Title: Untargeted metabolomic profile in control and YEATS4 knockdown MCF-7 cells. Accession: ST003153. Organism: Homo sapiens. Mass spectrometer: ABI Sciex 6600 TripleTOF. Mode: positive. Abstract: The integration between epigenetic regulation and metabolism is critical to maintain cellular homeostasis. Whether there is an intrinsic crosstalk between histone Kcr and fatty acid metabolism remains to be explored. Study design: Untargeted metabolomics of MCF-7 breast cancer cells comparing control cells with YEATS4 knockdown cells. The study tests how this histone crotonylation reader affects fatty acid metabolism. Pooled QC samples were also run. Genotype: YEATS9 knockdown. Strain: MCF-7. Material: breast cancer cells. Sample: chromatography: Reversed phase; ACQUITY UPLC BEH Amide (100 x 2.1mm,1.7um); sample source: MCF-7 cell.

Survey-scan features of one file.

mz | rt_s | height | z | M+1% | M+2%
495.259 | 251 | 2.1e3 | - | - | -
117.051 | 251 | 1.8e3 | - | - | -
214.961 | 251 | 3.8e3 | - | - | -
317.115 | 251 | 1.9e3 | - | - | -
392.198 | 251 | 1.6e3 | - | - | -
504.189 | 254 | 6.0e3 | 1 | 35 | -
270.213 | 254 | 4.3e3 | - | - | -
318.148 | 254 | 4.3e3 | 2 | 28 | -
377.690 | 254 | 4.1e3 | 2 | 67 | -
462.216 | 254 | 3.8e3 | 2 | 75 | -
337.123 | 254 | 3.1e3 | 2 | 27 | -
487.197 | 254 | 2.8e3 | 2 | 41 | -
470.704 | 254 | 2.3e3 | - | - | -
366.707 | 254 | 2.2e3 | - | - | -
402.674 | 254 | 2.2e3 | 1 | 21 | -
451.234 | 254 | 2.1e3 | - | - | -
601.300 | 254 | 2.1e3 | - | - | -
383.699 | 254 | 1.5e3 | - | - | -
450.263 | 254 | 1.5e3 | - | - | -
657.272 | 254 | 1.5e3 | - | - | -
379.188 | 254 | 1.4e3 | - | - | -
235.605 | 254 | 1.5e4 | 2 | 21 | -
69.071 | 254 | 1.5e4 | - | - | -
319.166 | 254 | 1.4e4 | - | - | -
361.178 | 254 | 1.4e4 | 1 | 15 | 4
214.100 | 254 | 1.4e4 | 1 | 19 | -
323.139 | 254 | 1.1e4 | - | - | -
285.177 | 254 | 8.9e3 | 1 | 20 | -
320.129 | 254 | 8.7e3 | 2 | 33 | -
416.277 | 254 | 8.6e3 | 1 | 39 | 22
432.255 | 254 | 7.7e3 | 1 | 20 | -
301.657 | 254 | 6.9e3 | 1 | 10 | -
342.184 | 254 | 6.6e3 | 1 | 31 | -
345.200 | 254 | 6.5e3 | 1 | 33 | 20
385.681 | 254 | 5.8e3 | 2 | 51 | -
293.166 | 254 | 5.1e3 | 2 | 46 | -
244.610 | 254 | 4.5e3 | - | - | -
207.214 | 254 | 3.9e3 | - | - | -
305.148 | 254 | 3.8e3 | - | - | -
359.200 | 254 | 3.5e3 | - | - | -
514.247 | 254 | 3.3e3 | 1 | 38 | -
454.228 | 254 | 3.2e3 | 1 | 48 | 18
770.358 | 254 | 3.1e3 | - | - | -
466.241 | 254 | 2.8e3 | 1 | 19 | -
383.147 | 254 | 2.7e3 | 1 | 36 | -
530.225 | 254 | 2.2e3 | 1 | 37 | -
286.177 | 254 | 2.2e3 | - | - | -
394.683 | 254 | 2.0e3 | - | - | -
85.842 | 254 | 1.7e3 | - | - | -
479.212 | 254 | 1.7e3 | - | - | -
586.330 | 254 | 1.5e3 | - | - | -
271.143 | 254 | 1.4e3 | - | - | -
399.127 | 255 | 9.8e3 | - | - | -
103.797 | 255 | 4.9e3 | - | - | -
247.210 | 255 | 3.5e3 | - | - | -
195.104 | 255 | 2.3e3 | - | - | -
284.594 | 255 | 2.0e3 | - | - | -
417.138 | 255 | 1.7e3 | - | - | -
699.275 | 255 | 1.6e3 | 1 | 45 | -
488.210 | 255 | 1.5e3 | - | - | -
389.175 | 256 | 7.6e3 | 1 | 25 | -
558.223 | 256 | 7.6e3 | - | - | -
60.082 | 256 | 3.7e3 | - | - | -
364.139 | 256 | 3.7e3 | - | - | -
373.196 | 256 | 3.3e3 | - | - | -
235.175 | 256 | 3.2e3 | - | - | -
497.243 | 256 | 3.1e3 | - | - | -
542.243 | 256 | 2.4e3 | - | - | -
356.153 | 256 | 1.6e3 | - | - | -
184.102 | 256 | 8.9e3 | - | - | -
90.057 | 256 | 2.9e3 | - | - | -
234.072 | 256 | 2.1e3 | - | - | -
299.104 | 256 | 2.0e3 | - | - | -
411.158 | 256 | 1.9e3 | - | - | -
423.160 | 256 | 1.9e3 | - | - | -
340.081 | 256 | 1.8e3 | - | - | -
276.084 | 256 | 1.4e3 | - | - | -
249.054 | 256 | 1.4e3 | - | - | -
159.001 | 257 | 5.6e3 | - | - | -
148.119 | 258 | 3.7e3 | - | - | -
189.141 | 258 | 2.7e3 | - | - | -
346.061 | 258 | 1.9e3 | - | - | -
538.181 | 258 | 1.6e3 | 1 | 45 | -
244.025 | 258 | 1.5e3 | - | - | -
141.044 | 258 | 3.1e3 | - | - | -
286.038 | 259 | 3.7e3 | - | - | -
248.087 | 259 | 3.6e3 | - | - | -
410.057 | 259 | 3.1e3 | - | - | -
362.036 | 259 | 3.1e3 | - | - | -
486.049 | 259 | 2.5e3 | - | - | -
236.083 | 259 | 2.4e3 | - | - | -
178.092 | 259 | 2.1e3 | - | - | -
239.111 | 259 | 2.1e3 | - | - | -
260.969 | 259 | 1.5e3 | - | - | -
369.126 | 259 | 1.4e3 | - | - | -
252.061 | 260 | 1.0e4 | 1 | 13 | -
312.072 | 260 | 6.0e3 | 1 | 26 | -
433.112 | 260 | 2.7e3 | - | - | -
410.061 | 260 | 2.2e3 | - | - | -
282.025 | 260 | 1.8e3 | - | - | -
249.051 | 260 | 1.8e3 | - | - | -
400.129 | 260 | 1.6e3 | - | - | -
124.028 | 260 | 1.5e4 | - | - | -
316.119 | 260 | 1.4e4 | 1 | 18 | -
240.130 | 260 | 1.2e4 | - | - | -
144.106 | 260 | 1.0e4 | - | - | -
264.064 | 260 | 9.8e3 | 1 | 17 | -
181.053 | 260 | 8.2e3 | - | - | -
315.187 | 260 | 4.1e3 | - | - | -
300.141 | 260 | 4.0e3 | - | - | -
205.093 | 260 | 3.7e3 | - | - | -
198.984 | 260 | 2.6e3 | - | - | -
287.103 | 260 | 2.3e3 | - | - | -
111.007 | 260 | 2.2e3 | - | - | -
146.922 | 260 | 1.6e3 | - | - | -
85.030 | 261 | 1.2e4 | - | - | -
217.486 | 261 | 8.6e3 | - | - | -
206.023 | 261 | 4.5e3 | - | - | -
488.163 | 261 | 3.8e3 | - | - | -
405.154 | 261 | 2.7e3 | - | - | -
610.210 | 261 | 2.1e3 | 1 | 53 | -
522.151 | 261 | 2.0e3 | - | - | -
474.116 | 261 | 1.6e3 | - | - | -
81.046 | 261 | 1.6e3 | - | - | -
232.058 | 261 | 1.4e4 | 1 | 25 | 23
353.099 | 261 | 1.2e4 | - | - | -
359.051 | 261 | 7.9e3 | - | - | -
321.090 | 261 | 6.6e3 | - | - | -
417.084 | 261 | 5.1e3 | - | - | -
246.056 | 261 | 2.9e3 | - | - | -
303.997 | 261 | 2.8e3 | - | - | -
401.108 | 261 | 2.7e3 | - | - | -
254.039 | 261 | 1.9e3 | - | - | -
451.071 | 261 | 1.5e3 | - | - | -
229.040 | 262 | 1.2e4 | - | - | -
346.010 | 262 | 1.1e4 | - | - | -
102.057 | 262 | 9.1e3 | - | - | -
270.019 | 262 | 8.7e3 | - | - | -
524.077 | 262 | 5.6e3 | - | - | -
253.562 | 262 | 4.8e3 | - | - | -
303.134 | 262 | 4.6e3 | - | - | -
330.030 | 262 | 4.3e3 | - | - | -
356.047 | 262 | 4.1e3 | - | - | -
347.064 | 262 | 3.9e3 | - | - | -
201.168 | 262 | 2.5e3 | - | - | -
106.051 | 262 | 2.3e3 | - | - | -
61.012 | 262 | 2.3e3 | - | - | -
190.007 | 262 | 2.2e3 | - | - | -
348.006 | 262 | 1.5e3 | - | - | -
157.023 | 263 | 7.4e3 | - | - | -
83.000 | 263 | 4.5e3 | - | - | -
148.046 | 263 | 3.7e3 | - | - | -
165.057 | 263 | 2.0e3 | - | - | -
504.001 | 263 | 1.9e3 | - | - | -
307.053 | 263 | 1.6e3 | - | - | -
247.120 | 263 | 1.5e3 | - | - | -
244.088 | 263 | 9.6e3 | - | - | -
201.168 | 263 | 2.5e3 | - | - | -
143.060 | 263 | 2.3e3 | - | - | -
175.124 | 263 | 2.1e3 | - | - | -
242.993 | 263 | 1.8e3 | - | - | -
244.584 | 264 | 3.1e3 | - | - | -
125.029 | 264 | 2.8e3 | - | - | -
260.062 | 264 | 2.7e3 | - | - | -
298.002 | 264 | 1.9e3 | - | - | -
186.083 | 264 | 1.8e3 | - | - | -
138.059 | 264 | 1.8e3 | - | - | -
222.104 | 264 | 1.4e3 | - | - | -
257.977 | 265 | 3.6e3 | - | - | -
274.150 | 265 | 2.6e3 | - | - | -
274.985 | 265 | 2.3e3 | - | - | -
282.130 | 265 | 5.1e3 | 1 | 19 | -
189.130 | 265 | 3.9e3 | - | - | -
235.605 | 265 | 2.0e3 | - | - | -
433.113 | 265 | 1.9e3 | - | - | -
122.085 | 266 | 2.9e3 | - | - | -
260.967 | 266 | 2.1e3 | - | - | -
329.054 | 266 | 1.9e3 | - | - | -
240.996 | 267 | 1.1e4 | 1 | 19 | -
330.073 | 267 | 1.1e4 | 1 | 15 | -
214.961 | 267 | 6.7e3 | - | - | -
414.971 | 267 | 5.9e3 | 1 | 15 | -
486.045 | 267 | 2.1e3 | 1 | 23 | -
340.163 | 267 | 1.6e3 | - | - | -
159.002 | 268 | 7.2e3 | - | - | -
338.981 | 268 | 5.1e3 | 1 | 10 | -
146.086 | 268 | 4.2e3 | - | - | -
486.049 | 268 | 2.3e3 | 1 | 21 | -
246.142 | 268 | 1.8e3 | - | - | -
249.054 | 268 | 1.4e3 | 2 | 27 | -
180.985 | 268 | 3.9e3 | - | - | -
412.186 | 268 | 3.3e3 | - | - | -
268.115 | 268 | 2.8e3 | - | - | -
398.993 | 268 | 2.0e3 | 1 | 32 | -
162.081 | 268 | 1.7e3 | - | - | -
143.059 | 268 | 1.4e3 | - | - | -
139.054 | 269 | 3.4e3 | - | - | -
202.051 | 269 | 1.7e3 | - | - | -
180.082 | 270 | 5.5e3 | - | - | -
138.070 | 270 | 4.1e3 | - | - | -
260.170 | 270 | 3.5e3 | 1 | 14 | -
220.125 | 270 | 1.7e3 | - | - | -
433.265 | 271 | 1.5e3 | - | - | -
323.002 | 271 | 1.5e3 | 1 | 27 | -
243.144 | 271 | 1.4e3 | - | - | -
215.146 | 272 | 9.2e3 | - | - | -
172.949 | 272 | 1.7e3 | - | - | -
136.066 | 273 | 5.0e3 | - | - | -
713.369 | 273 | 2.6e3 | - | - | -
300.203 | 273 | 1.9e3 | - | - | -
155.087 | 273 | 1.7e3 | - | - | -
123.059 | 274 | 6.4e3 | - | - | -
141.070 | 274 | 6.3e3 | - | - | -
286.187 | 274 | 3.7e3 | 1 | 17 | -
279.104 | 274 | 2.4e3 | - | - | -
295.074 | 275 | 4.1e3 | - | - | -
321.970 | 275 | 3.1e3 | - | - | -
451.963 | 275 | 2.4e3 | - | - | -
270.022 | 276 | 1.3e4 | - | - | -
205.002 | 276 | 1.1e4 | 1 | 8 | 6
189.025 | 276 | 4.4e3 | - | - | -
726.565 | 276 | 2.9e3 | 1 | 52 | -
476.523 | 276 | 2.8e3 | 1 | 41 | -
222.018 | 276 | 2.8e3 | - | - | -
82.054 | 276 | 2.3e3 | - | - | -
657.072 | 276 | 1.8e3 | - | - | -
418.007 | 276 | 1.4e3 | - | - | -
876.151 | 276 | 1.4e4 | - | - | -
582.572 | 276 | 1.2e4 | - | - | -
523.067 | 276 | 1.1e4 | 1 | 17 | -
1018.198 | 276 | 9.3e3 | - | - | -
789.076 | 276 | 8.9e3 | 1 | 31 | -
395.543 | 276 | 8.0e3 | - | - | -
539.035 | 276 | 7.9e3 | - | - | -
664.055 | 276 | 7.0e3 | 1 | 37 | 28
520.058 | 276 | 6.8e3 | - | - | -
253.042 | 276 | 6.8e3 | - | - | -
914.097 | 276 | 6.7e3 | 1 | 36 | 45
273.016 | 276 | 6.4e3 | - | - | -
646.081 | 276 | 4.4e3 | - | - | -
768.156 | 276 | 4.2e3 | - | - | -
257.126 | 276 | 3.3e3 | - | - | -
601.545 | 276 | 3.2e3 | - | - | -
406.031 | 276 | 2.9e3 | - | - | -
507.165 | 276 | 2.9e3 | - | - | -
656.071 | 276 | 2.4e3 | - | - | -
125.646 | 276 | 2.2e3 | - | - | -
632.187 | 276 | 2.1e3 | - | - | -
531.047 | 276 | 1.9e3 | - | - | -
777.099 | 276 | 1.8e3 | - | - | -
292.988 | 276 | 1.5e3 | - | - | -
594.562 | 276 | 1.5e3 | - | - | -
433.265 | 277 | 1.4e4 | 1 | 23 | 7
557.150 | 277 | 6.7e3 | - | - | -
576.985 | 277 | 2.8e3 | - | - | -
702.002 | 277 | 2.2e3 | - | - | -
316.199 | 277 | 1.8e3 | - | - | -
448.256 | 277 | 1.5e3 | - | - | -
470.077 | 277 | 5.6e3 | - | - | -
447.256 | 277 | 2.2e3 | - | - | -
435.997 | 277 | 2.2e3 | - | - | -
686.032 | 277 | 2.0e3 | - | - | -
220.035 | 278 | 1.2e4 | - | - | -
121.068 | 278 | 1.1e4 | - | - | -
77.040 | 278 | 6.0e3 | - | - | -
261.144 | 278 | 5.0e3 | - | - | -
264.081 | 278 | 4.7e3 | - | - | -
107.051 | 278 | 4.3e3 | - | - | -
167.065 | 278 | 3.6e3 | - | - | -
753.408 | 278 | 3.2e3 | - | - | -
109.068 | 278 | 3.2e3 | - | - | -
110.074 | 278 | 3.0e3 | - | - | -
561.346 | 278 | 2.7e3 | - | - | -
117.061 | 278 | 2.4e3 | - | - | -
265.082 | 278 | 2.0e3 | - | - | -
423.100 | 278 | 2.0e3 | - | - | -
112.090 | 278 | 1.9e3 | - | - | -
599.301 | 278 | 1.8e3 | - | - | -
288.111 | 278 | 1.8e3 | - | - | -
381.120 | 278 | 1.8e3 | - | - | -
302.042 | 278 | 1.8e3 | - | - | -
181.536 | 278 | 1.8e3 | - | - | -
284.111 | 279 | 1.3e4 | - | - | -
246.153 | 279 | 9.0e3 | 1 | 18 | -
175.125 | 279 | 6.2e3 | 1 | 11 | -
406.073 | 279 | 3.7e3 | - | - | -
583.330 | 279 | 3.4e3 | - | - | -
226.053 | 279 | 2.1e3 | - | - | -
502.222 | 279 | 1.9e3 | - | - | -
568.113 | 279 | 1.9e3 | - | - | -
327.119 | 279 | 1.8e3 | - | - | -
693.133 | 279 | 1.5e3 | - | - | -
113.003 | 280 | 7.7e3 | - | - | -
197.066 | 280 | 6.2e3 | - | - | -
530.165 | 280 | 4.3e3 | - | - | -
187.043 | 280 | 4.0e3 | - | - | -
293.023 | 280 | 3.7e3 | - | - | -
504.116 | 280 | 2.5e3 | - | - | -
359.137 | 280 | 2.1e3 | 1 | 23 | -
363.103 | 280 | 1.9e3 | - | - | -
339.177 | 280 | 1.7e3 | - | - | -
291.081 | 280 | 1.6e3 | - | - | -
452.083 | 280 | 1.1e4 | - | - | -
414.135 | 280 | 1.1e4 | - | - | -
516.082 | 280 | 1.1e4 | 1 | 20 | -
84.046 | 280 | 1.0e4 | - | - | -
299.103 | 280 | 6.2e3 | - | - | -
168.002 | 280 | 4.8e3 | - | - | -
209.029 | 280 | 3.7e3 | - | - | -
212.047 | 280 | 3.7e3 | - | - | -
440.119 | 280 | 2.8e3 | - | - | -
366.178 | 280 | 2.4e3 | - | - | -
628.300 | 280 | 1.7e3 | - | - | -
298.055 | 280 | 1.6e3 | - | - | -
341.096 | 280 | 1.5e3 | - | - | -
303.098 | 281 | 1.2e4 | - | - | -
401.256 | 281 | 1.0e4 | - | - | -
383.204 | 281 | 3.5e3 | - | - | -
201.093 | 281 | 2.8e3 | - | - | -
423.238 | 281 | 2.4e3 | - | - | -
246.038 | 281 | 1.6e3 | - | - | -
361.221 | 281 | 1.6e3 | - | - | -
645.315 | 281 | 1.6e3 | 1 | 47 | -
436.101 | 281 | 1.6e3 | - | - | -
439.210 | 281 | 1.4e3 | - | - | -
367.095 | 282 | 5.6e3 | - | - | -
276.191 | 282 | 4.9e3 | - | - | -
106.052 | 282 | 2.8e3 | - | - | -
539.299 | 282 | 2.7e3 | - | - | -
186.013 | 282 | 2.3e3 | - | - | -
166.091 | 282 | 1.3e4 | 1 | 14 | -
180.108 | 282 | 5.0e3 | - | - | -
287.139 | 282 | 4.4e3 | - | - | -
238.045 | 282 | 3.5e3 | - | - | -
314.035 | 282 | 3.2e3 | - | - | -
121.087 | 282 | 3.1e3 | - | - | -
277.100 | 282 | 1.7e3 | - | - | -
371.095 | 282 | 1.5e3 | - | - | -
256.974 | 283 | 9.4e3 | 1 | 9 | -
245.159 | 283 | 5.5e3 | - | - | -
208.071 | 283 | 2.7e3 | - | - | -
357.227 | 283 | 1.6e3 | - | - | -
230.078 | 284 | 5.8e3 | - | - | -
351.136 | 284 | 1.8e3 | - | - | -
248.035 | 285 | 2.2e3 | - | - | -
203.511 | 285 | 8.7e3 | - | - | -
226.113 | 285 | 4.9e3 | - | - | -
167.038 | 285 | 4.1e3 | - | - | -
83.012 | 285 | 2.6e3 | - | - | -
270.018 | 285 | 1.8e3 | - | - | -
261.064 | 285 | 1.7e3 | - | - | -
338.981 | 285 | 1.5e3 | - | - | -
302.102 | 286 | 3.9e3 | - | - | -
369.094 | 286 | 1.5e3 | - | - | -
60.083 | 286 | 1.4e3 | - | - | -
143.060 | 286 | 1.4e3 | - | - | -
217.115 | 287 | 2.5e3 | - | - | -
536.187 | 287 | 2.4e3 | - | - | -
610.210 | 287 | 2.1e3 | 1 | 39 | 45
102.935 | 287 | 1.6e3 | - | - | -
462.167 | 287 | 1.5e3 | - | - | -
214.962 | 287 | 3.1e3 | - | - | -
252.062 | 287 | 2.4e3 | - | - | -
538.184 | 287 | 1.7e3 | - | - | -
172.948 | 287 | 1.4e3 | - | - | -
329.018 | 287 | 1.4e3 | - | - | -
245.069 | 287 | 1.4e3 | - | - | -
243.179 | 288 | 1.3e4 | 1 | 17 | -
141.070 | 288 | 1.3e4 | - | - | -
279.168 | 288 | 5.3e3 | 1 | 14 | -
215.148 | 288 | 4.7e3 | - | - | -
231.106 | 288 | 4.5e3 | - | - | -
171.072 | 288 | 2.9e3 | - | - | -
474.277 | 288 | 1.5e3 | - | - | -
170.069 | 289 | 9.5e3 | - | - | -
256.976 | 289 | 5.5e3 | - | - | -
347.206 | 289 | 5.1e3 | - | - | -
186.094 | 289 | 4.1e3 | - | - | -
122.074 | 289 | 3.5e3 | - | - | -
200.054 | 289 | 3.4e3 | - | - | -
280.057 | 289 | 3.4e3 | - | - | -
152.075 | 289 | 2.9e3 | - | - | -
354.253 | 289 | 2.4e3 | - | - | -
114.058 | 289 | 1.8e3 | - | - | -
343.212 | 289 | 1.7e3 | - | - | -
228.143 | 289 | 1.6e3 | - | - | -
130.089 | 289 | 3.6e3 | - | - | -
254.170 | 289 | 2.1e3 | - | - | -
105.114 | 289 | 2.1e3 | - | - | -
322.200 | 289 | 1.8e3 | - | - | -
208.177 | 289 | 1.8e3 | - | - | -
374.227 | 289 | 1.4e3 | - | - | -
160.112 | 290 | 3.5e3 | - | - | -
271.107 | 290 | 6.0e3 | - | - | -
422.110 | 290 | 3.0e3 | - | - | -
634.394 | 290 | 2.6e3 | 1 | 36 | -
68.051 | 291 | 1.1e4 | 1 | 5 | -
368.180 | 291 | 1.0e4 | 1 | 38 | -
406.141 | 291 | 7.4e3 | 1 | 23 | -
499.228 | 291 | 4.3e3 | 1 | 33 | -
